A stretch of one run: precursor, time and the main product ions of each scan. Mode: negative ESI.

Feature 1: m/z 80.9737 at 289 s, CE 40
peak	Mass	height
1	57.9134	99
2	63.0429	87
3	65.0389	100
4	70.0996	82
5	77.0397	84

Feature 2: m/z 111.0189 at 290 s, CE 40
peak	Mass	height
1	92.5703	12
2	111.0188	100

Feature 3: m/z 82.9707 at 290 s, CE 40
peak	Mass	height
1	54.4503	100

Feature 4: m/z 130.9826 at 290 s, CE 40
peak	Mass	height
1	102.9871	100
2	108.9831	18
3	115.9211	23

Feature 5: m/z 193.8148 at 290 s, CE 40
peak	Mass	height
1	61.9872	3
2	158.8457	9
3	160.8412	100
4	193.8143	4

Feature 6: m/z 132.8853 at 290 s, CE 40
peak	Mass	height
1	56.3981	2
2	92.0244	5
3	132.8855	100

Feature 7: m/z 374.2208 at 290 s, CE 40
peak	Mass	height
1	113.9026	31
2	270.6264	38
3	303.0801	56
4	374.2213	100

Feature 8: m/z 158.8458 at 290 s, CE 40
peak	Mass	height
1	61.9872	15
2	70.9979	11
3	86.9927	18
4	102.9876	32
5	114.9877	19
6	127.8692	3
7	130.9826	100
8	131.9837	15
9	132.9802	7
10	158.8454	12

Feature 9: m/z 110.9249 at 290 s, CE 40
peak	Mass	height
1	110.8979	9
2	110.9249	100
3	110.9408	13
4	111.0188	56

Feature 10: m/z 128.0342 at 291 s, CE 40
peak	Mass	height
1	77.9921	14
2	88.0406	14
3	125.0915	16
4	128.0343	100

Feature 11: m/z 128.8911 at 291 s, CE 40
peak	Mass	height
1	61.9877	1
2	88.0395	1
3	102.9873	3
4	128.8911	100

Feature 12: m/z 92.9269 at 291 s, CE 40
peak	Mass	height
1	92.9269	100

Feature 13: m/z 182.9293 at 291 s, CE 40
peak	Mass	height
1	61.9872	100
2	182.9293	53

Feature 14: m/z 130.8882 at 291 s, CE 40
peak	Mass	height
1	102.9872	4
2	115.9185	1
3	130.8883	100

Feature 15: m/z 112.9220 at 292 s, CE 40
peak	Mass	height
1	68.9954	10
2	80.4908	8
3	88.4681	9
4	93.5044	9
5	102.9880	20
6	112.9220	100

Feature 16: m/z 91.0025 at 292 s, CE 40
peak	Mass	height
1	80.0741	100

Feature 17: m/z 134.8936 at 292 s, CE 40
peak	Mass	height
1	80.0405	2
2	92.0242	9
3	93.0337	2
4	99.9253	6
5	134.8935	100

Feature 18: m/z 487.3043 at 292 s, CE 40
peak	Mass	height
1	60.3225	8
2	88.0148	10
3	165.0961	8
4	487.3048	100

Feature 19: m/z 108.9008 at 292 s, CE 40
peak	Mass	height
1	51.2057	100
2	108.8984	100

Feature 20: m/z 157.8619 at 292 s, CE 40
peak	Mass	height
1	61.9872	59
2	70.9977	10
3	86.9926	20
4	102.9876	32
5	114.9876	19
6	125.8724	6
7	127.8693	3
8	130.9826	100
9	131.9837	7
10	157.8639	10

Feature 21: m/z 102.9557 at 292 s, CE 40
peak	Mass	height
1	74.3440	52
2	74.9918	62
3	92.9586	100

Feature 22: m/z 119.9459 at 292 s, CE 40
peak	Mass	height
1	61.9872	100
2	76.9637	11
3	92.9587	78
4	113.8266	7

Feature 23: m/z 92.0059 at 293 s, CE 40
peak	Mass	height
1	59.4526	97
2	80.0658	100
3	84.2720	88

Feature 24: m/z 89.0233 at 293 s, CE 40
peak	Mass	height
1	71.0127	3
2	87.0075	3
3	89.0233	100

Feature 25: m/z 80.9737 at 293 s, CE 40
peak	Mass	height
1	53.5216	100
2	54.3401	92
3	56.6601	92

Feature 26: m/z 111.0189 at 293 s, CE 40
peak	Mass	height
1	50.3924	13
2	60.1140	14
3	65.6469	14
4	111.0186	100

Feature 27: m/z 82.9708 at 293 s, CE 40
peak	Mass	height
1	52.1448	100
2	60.3358	89
3	63.2042	92
4	80.0634	98

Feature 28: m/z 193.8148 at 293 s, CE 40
peak	Mass	height
1	61.9872	4
2	158.8459	10
3	160.8412	100
4	193.8143	5

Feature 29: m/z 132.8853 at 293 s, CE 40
peak	Mass	height
1	92.0246	4
2	100.9323	2
3	115.9190	2
4	132.8855	100

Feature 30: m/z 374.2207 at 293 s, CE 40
peak	Mass	height
1	56.6997	33
2	64.4464	39
3	80.1408	46
4	107.4832	37
5	137.3401	39
6	374.2183	100

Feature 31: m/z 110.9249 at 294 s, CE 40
peak	Mass	height
1	64.1856	7
2	110.9249	100

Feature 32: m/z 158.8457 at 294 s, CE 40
peak	Mass	height
1	61.9872	15
2	70.9977	10
3	86.9927	19
4	102.9876	33
5	103.9890	4
6	114.9876	19
7	130.9826	100
8	131.9836	15
9	132.9801	6
10	158.8454	13

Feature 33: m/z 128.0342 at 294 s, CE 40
peak	Mass	height
1	61.9868	13
2	85.9734	13
3	88.0388	15
4	128.0345	100

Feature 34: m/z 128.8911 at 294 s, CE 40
peak	Mass	height
1	88.0387	1
2	102.9877	3
3	128.8911	100

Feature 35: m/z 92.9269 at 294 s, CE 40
peak	Mass	height
1	52.9976	5
2	92.9269	100

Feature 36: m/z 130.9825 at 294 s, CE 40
peak	Mass	height
1	52.0578	17
2	102.9876	100
3	115.9190	42

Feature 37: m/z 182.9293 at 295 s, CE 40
peak	Mass	height
1	61.9872	100
2	182.9293	51

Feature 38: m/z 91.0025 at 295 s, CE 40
peak	Mass	height
1	59.1524	84
2	64.9467	94
3	67.0964	100

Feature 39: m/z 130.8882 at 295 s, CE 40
peak	Mass	height
1	75.0419	1
2	102.9876	3
3	130.8882	100

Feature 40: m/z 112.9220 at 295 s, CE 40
peak	Mass	height
1	97.9297	9
2	102.9880	19
3	112.9222	100

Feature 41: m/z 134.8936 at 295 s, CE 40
peak	Mass	height
1	80.0538	2
2	92.0244	9
3	99.9247	5
4	134.8935	100

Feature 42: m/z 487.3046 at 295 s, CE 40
peak	Mass	height
1	214.9321	6
2	214.9759	4
3	269.8780	4
4	303.0779	8
5	487.3036	100

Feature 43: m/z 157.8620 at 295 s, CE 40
peak	Mass	height
1	61.9872	60
2	70.9977	10
3	86.9926	18
4	102.9874	30
5	114.9875	17
6	125.8718	6
7	127.8693	3
8	130.9825	100
9	131.9839	8
10	157.8630	12

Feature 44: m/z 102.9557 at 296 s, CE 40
peak	Mass	height
1	74.9928	59
2	92.9592	100

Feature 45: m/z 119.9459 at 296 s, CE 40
peak	Mass	height
1	61.9872	100
2	76.9635	9
3	90.1065	6
4	92.9587	61

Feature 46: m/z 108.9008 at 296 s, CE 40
peak	Mass	height
1	50.8183	72
2	54.7913	75
3	108.8997	100

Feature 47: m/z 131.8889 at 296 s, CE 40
peak	Mass	height
1	55.9984	6
2	80.1152	6
3	131.8887	100

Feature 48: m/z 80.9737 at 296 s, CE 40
peak	Mass	height
1	76.2241	100

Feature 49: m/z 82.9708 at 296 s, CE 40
peak	Mass	height
1	61.0781	98
2	65.0727	88
3	69.9789	91
4	77.0949	93
5	77.9893	100

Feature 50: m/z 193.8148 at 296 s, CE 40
peak	Mass	height
1	61.9873	3
2	158.8457	9
3	160.8412	100
4	193.8153	4

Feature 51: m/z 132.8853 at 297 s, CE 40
peak	Mass	height
1	92.0244	4
2	100.8543	2
3	104.9843	2
4	115.9186	2
5	132.8853	100

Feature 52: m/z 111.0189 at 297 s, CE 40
peak	Mass	height
1	110.9247	100
2	111.0190	57

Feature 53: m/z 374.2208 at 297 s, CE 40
peak	Mass	height
1	69.9312	42
2	80.1352	47
3	128.8952	45
4	374.2219	100

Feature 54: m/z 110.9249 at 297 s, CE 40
peak	Mass	height
1	76.2385	6
2	80.1465	7
3	105.3878	7
4	110.9250	100

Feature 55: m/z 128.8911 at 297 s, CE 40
peak	Mass	height
1	102.9870	2
2	128.8912	100

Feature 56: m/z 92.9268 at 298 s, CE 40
peak	Mass	height
1	68.7841	5
2	92.9270	100

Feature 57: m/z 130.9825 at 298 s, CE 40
peak	Mass	height
1	69.9750	19
2	85.0635	27
3	102.9880	100

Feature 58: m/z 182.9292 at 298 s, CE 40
peak	Mass	height
1	61.9872	100
2	182.9291	51

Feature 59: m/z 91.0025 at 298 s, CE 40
peak	Mass	height
1	58.8667	100
2	69.2551	98

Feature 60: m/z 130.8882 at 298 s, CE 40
peak	Mass	height
1	85.0652	1
2	102.9874	4
3	103.9887	1
4	130.8882	100

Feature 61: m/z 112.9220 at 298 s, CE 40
peak	Mass	height
1	102.9871	16
2	112.9221	100

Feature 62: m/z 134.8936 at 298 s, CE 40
peak	Mass	height
1	61.9868	3
2	92.0240	6
3	99.9245	4
4	134.8926	100

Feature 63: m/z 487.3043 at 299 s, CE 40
peak	Mass	height
1	62.2623	9
2	67.6501	10
3	216.2932	17
4	303.0945	14
5	487.3036	100

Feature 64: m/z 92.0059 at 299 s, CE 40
peak	Mass	height
1	60.9869	77
2	63.5550	100

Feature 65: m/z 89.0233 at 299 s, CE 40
peak	Mass	height
1	59.3625	1
2	60.3414	1
3	66.1514	1
4	71.0128	2
5	87.0075	2
6	89.0233	100

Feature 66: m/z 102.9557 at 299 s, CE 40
peak	Mass	height
1	74.9923	67
2	92.9589	100

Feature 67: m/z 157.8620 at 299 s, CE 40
peak	Mass	height
1	61.9872	63
2	70.9977	10
3	86.9927	17
4	102.9876	31
5	114.9876	16
6	125.8723	6
7	127.8691	2
8	130.9826	100
9	131.9838	6
10	157.8638	9

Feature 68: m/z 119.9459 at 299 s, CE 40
peak	Mass	height
1	61.9872	100
2	76.9638	10
3	92.9588	60
4	111.2294	6

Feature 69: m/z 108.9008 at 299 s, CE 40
peak	Mass	height
1	97.2755	82
2	101.4588	100

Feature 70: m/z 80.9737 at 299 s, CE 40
peak	Mass	height
1	59.1253	100

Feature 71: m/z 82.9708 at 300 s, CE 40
peak	Mass	height
1	70.6124	100
2	80.0863	99

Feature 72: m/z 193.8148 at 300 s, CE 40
peak	Mass	height
1	61.9872	4
2	158.8458	10
3	160.8412	100
4	193.8146	4

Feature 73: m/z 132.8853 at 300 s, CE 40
peak	Mass	height
1	92.0243	5
2	99.9242	4
3	132.8858	100

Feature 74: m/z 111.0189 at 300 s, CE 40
peak	Mass	height
1	102.2913	14
2	111.0191	100

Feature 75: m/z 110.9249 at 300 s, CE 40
peak	Mass	height
1	52.0835	8
2	57.9663	6
3	110.9250	100

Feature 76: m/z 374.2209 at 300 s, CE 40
peak	Mass	height
1	80.2668	38
2	141.6840	38
3	374.2182	100

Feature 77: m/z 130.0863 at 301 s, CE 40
peak	Mass	height
1	61.9874	9
2	102.9876	36
3	130.0864	100

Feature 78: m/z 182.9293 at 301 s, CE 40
peak	Mass	height
1	61.9873	100
2	182.9293	54

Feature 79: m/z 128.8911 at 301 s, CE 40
peak	Mass	height
1	61.9869	1
2	88.0402	1
3	102.9875	2
4	128.8911	100

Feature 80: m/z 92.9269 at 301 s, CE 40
peak	Mass	height
1	73.6396	4
2	79.6590	4
3	80.6550	4
4	92.9268	100

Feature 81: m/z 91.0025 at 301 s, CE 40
peak	Mass	height
1	78.3935	100
2	88.4252	97

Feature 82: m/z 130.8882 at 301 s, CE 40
peak	Mass	height
1	54.9866	1
2	102.9876	3
3	103.9876	1
4	130.8881	100

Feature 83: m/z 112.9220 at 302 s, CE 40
peak	Mass	height
1	112.9219	100

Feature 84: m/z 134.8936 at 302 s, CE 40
peak	Mass	height
1	61.9869	3
2	92.0241	5
3	99.9251	2
4	134.8930	100

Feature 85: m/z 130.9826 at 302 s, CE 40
peak	Mass	height
1	57.8944	23
2	84.9120	22
3	102.9874	100
4	103.9884	26
5	115.9188	43

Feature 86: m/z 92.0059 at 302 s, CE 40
peak	Mass	height
1	58.1187	100

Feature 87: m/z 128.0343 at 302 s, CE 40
peak	Mass	height
1	61.9870	16
2	86.8908	16
3	116.1392	16
4	128.0344	100

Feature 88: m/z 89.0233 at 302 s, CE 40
peak	Mass	height
1	71.0126	2
2	87.0073	2
3	89.0233	100

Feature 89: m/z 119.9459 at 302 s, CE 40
peak	Mass	height
1	61.9872	100
2	64.4470	6
3	92.9589	58
4	93.9585	7

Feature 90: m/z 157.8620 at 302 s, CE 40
peak	Mass	height
1	61.9873	62
2	70.9977	10
3	86.9928	18
4	100.9322	2
5	102.9876	31
6	114.9876	19
7	125.8721	6
8	130.9826	100
9	131.9840	6
10	157.8636	11

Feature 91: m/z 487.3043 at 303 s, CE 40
peak	Mass	height
1	76.1796	11
2	126.8248	12
3	487.3063	100

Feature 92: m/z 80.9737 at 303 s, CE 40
peak	Mass	height
1	60.3296	100

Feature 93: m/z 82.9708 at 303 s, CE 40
peak	Mass	height
1	54.0811	86
2	60.0036	84
3	80.0505	68
4	80.0653	100

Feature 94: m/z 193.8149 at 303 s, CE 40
peak	Mass	height
1	61.9872	5
2	158.8457	10
3	160.8412	100
4	193.8152	4

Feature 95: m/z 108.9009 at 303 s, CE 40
peak	Mass	height
1	60.7612	97
2	75.5403	100
3	91.1058	90

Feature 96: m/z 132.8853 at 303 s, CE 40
peak	Mass	height
1	92.0241	6
2	104.9853	2
3	107.0348	4
4	132.8850	100

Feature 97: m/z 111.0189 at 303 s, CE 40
peak	Mass	height
1	85.8810	13
2	111.0182	100

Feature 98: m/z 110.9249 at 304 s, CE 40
peak	Mass	height
1	54.3463	7
2	110.9246	100

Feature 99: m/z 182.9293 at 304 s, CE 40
peak	Mass	height
1	61.9872	100
2	182.9292	51

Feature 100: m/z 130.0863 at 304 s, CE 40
peak	Mass	height
1	85.0652	8
2	102.9877	37
3	130.0863	100

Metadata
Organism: Homo sapiens
Acquired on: Thermo Q Exactive HF-X Orbitrap
Preparation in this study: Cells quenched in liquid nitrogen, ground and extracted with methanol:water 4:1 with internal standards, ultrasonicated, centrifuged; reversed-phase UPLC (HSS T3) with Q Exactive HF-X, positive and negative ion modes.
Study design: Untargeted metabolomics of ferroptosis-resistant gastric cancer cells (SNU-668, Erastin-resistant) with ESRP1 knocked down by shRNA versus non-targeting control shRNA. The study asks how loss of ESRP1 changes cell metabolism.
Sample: genotype: non-targeting control shRNA; method: negative ion mode; strain: SNU-668 Erastin-resistant; material: gastric cancer cells
Data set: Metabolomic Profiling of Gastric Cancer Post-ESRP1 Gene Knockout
